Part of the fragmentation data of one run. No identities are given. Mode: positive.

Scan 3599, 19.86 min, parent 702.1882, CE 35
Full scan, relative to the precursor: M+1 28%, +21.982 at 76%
        mz  abundance
  370.0341        147
  453.5472        131
  483.2247        999
  498.2532         94
  567.5268        104
  656.6383        182
  684.9293         61

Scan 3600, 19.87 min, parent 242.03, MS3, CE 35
        mz  abundance
  112.9819        122
  124.0197        569
  152.0349        396
  170.0410        999
  196.1045         50
  224.1286        905
  225.1582         32

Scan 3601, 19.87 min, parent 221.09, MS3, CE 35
        mz  abundance
  130.0487        193
  130.8354        123
  173.3763         12
  184.0175         13
  185.0023        541
  202.0172        167
  202.9848        999

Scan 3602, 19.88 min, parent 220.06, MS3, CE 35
        mz  abundance
  129.9829        500
  173.6628         43
  184.0692        692
  201.9716        999

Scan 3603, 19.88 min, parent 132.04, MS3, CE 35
        mz  abundance
   85.9824        999

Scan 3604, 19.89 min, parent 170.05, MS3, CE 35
        mz  abundance
  151.9893        999

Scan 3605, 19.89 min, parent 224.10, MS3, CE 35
        mz  abundance
  152.0208        504
  177.9005        126
  195.8491        999

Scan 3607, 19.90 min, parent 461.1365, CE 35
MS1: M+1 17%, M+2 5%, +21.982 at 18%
        mz  abundance
  242.0446        999
  371.2282         12
  425.3159         19
  443.2562         29

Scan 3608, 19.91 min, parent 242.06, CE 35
        mz  abundance
  112.8393        125
  123.9995        568
  151.9726        511
  169.9186        999
  187.0116         12
  196.1307        157
  198.2374         18
  210.0953        136
  224.1244        965
  225.0764         84

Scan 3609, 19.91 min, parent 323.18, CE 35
        mz  abundance
  132.0138        682
  174.0378         68
  192.0256        999
  193.9121        142
  223.1350         33
  251.0947        147
  264.2612        134
  277.0995         32
  302.3070        162
  304.8196        157

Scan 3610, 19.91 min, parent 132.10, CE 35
        mz  abundance
   85.9271        999

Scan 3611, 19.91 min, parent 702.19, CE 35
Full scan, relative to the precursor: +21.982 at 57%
        mz  abundance
  337.6979        101
  481.3105        120
  481.9349        111
  483.1909        999
  498.4895        119
  527.3322         72
  536.1796         53
  552.3187         36
  586.5315         74
  622.0297         89

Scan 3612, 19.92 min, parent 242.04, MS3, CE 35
        mz  abundance
  113.1755         84
  124.0102        427
  151.9753        343
  170.0640        999
  196.0596         20
  224.0486        804
  224.8011        243

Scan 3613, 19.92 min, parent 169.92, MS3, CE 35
        mz  abundance
  151.9929        999

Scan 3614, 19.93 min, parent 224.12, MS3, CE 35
        mz  abundance
  135.0680         60
  152.0216        999
  195.9874        843

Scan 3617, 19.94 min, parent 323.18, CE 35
        mz  abundance
  131.9937        318
  192.0367        999
  193.9946        196
  215.9037         93
  236.2750        171
  248.0879         72
  263.1868        125
  286.1559         94
  304.7692        209
  314.2514        144

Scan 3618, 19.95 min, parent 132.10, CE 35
        mz  abundance
   85.9263        999

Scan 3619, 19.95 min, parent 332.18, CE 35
        mz  abundance
  132.0090        999
  200.9965         31
  203.1447         23
  253.9813         23
  269.0456         22
  286.1247        144
  288.1031        101
  303.3617         33
  305.2691         22
  314.2439         56

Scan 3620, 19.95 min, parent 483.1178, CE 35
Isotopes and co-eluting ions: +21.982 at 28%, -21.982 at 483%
        mz  abundance
  264.1061        999
  351.9705         23
  393.1653         10

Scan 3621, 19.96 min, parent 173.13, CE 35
        mz  abundance
   84.8916        142
  108.9157        256
  116.0661        999
  127.0294        646
  130.8919        438
  155.0371        686
  155.9200        647

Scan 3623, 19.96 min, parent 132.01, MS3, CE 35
        mz  abundance
   86.0722        999

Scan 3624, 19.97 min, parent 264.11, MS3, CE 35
        mz  abundance
  134.9889        999
  163.9451         12
  173.9788        113
  228.0284        300
  245.9602        330

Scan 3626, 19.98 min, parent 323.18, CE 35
        mz  abundance
  131.8987        484
  174.0571         92
  192.0493        999
  194.2007         36
  195.1320         20
  212.2683         38
  216.1080         32
  276.0045         33
  277.0750         23
  305.3121        114

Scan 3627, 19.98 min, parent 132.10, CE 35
        mz  abundance
   85.8902        999

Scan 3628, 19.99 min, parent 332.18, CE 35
        mz  abundance
  132.0305        999
  201.0780         69
  288.0922         69
  315.3066         16

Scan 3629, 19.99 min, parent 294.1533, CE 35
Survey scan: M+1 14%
        mz  abundance
  144.0296         47
  248.1841         14
  258.3249         13
  276.1249        999

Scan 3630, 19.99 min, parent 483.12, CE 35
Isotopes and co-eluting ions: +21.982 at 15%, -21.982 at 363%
        mz  abundance
  264.1300        999
  352.1407         20
  465.2443         11

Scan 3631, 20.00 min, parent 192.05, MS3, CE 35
        mz  abundance
  101.8697         34
  146.0698         84
  156.1098         63
  171.4569         28
  173.9845        999

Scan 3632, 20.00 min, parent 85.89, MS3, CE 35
        mz  abundance
   68.9499        999

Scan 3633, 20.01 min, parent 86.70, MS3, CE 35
        mz  abundance
   68.9849        999

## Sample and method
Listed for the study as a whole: food metagenome, blank sample
MS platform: LTQ-FT (Thermo Fisher Scientific)
Sample: food: Cheese (Parmesan); organism: food metagenome
Data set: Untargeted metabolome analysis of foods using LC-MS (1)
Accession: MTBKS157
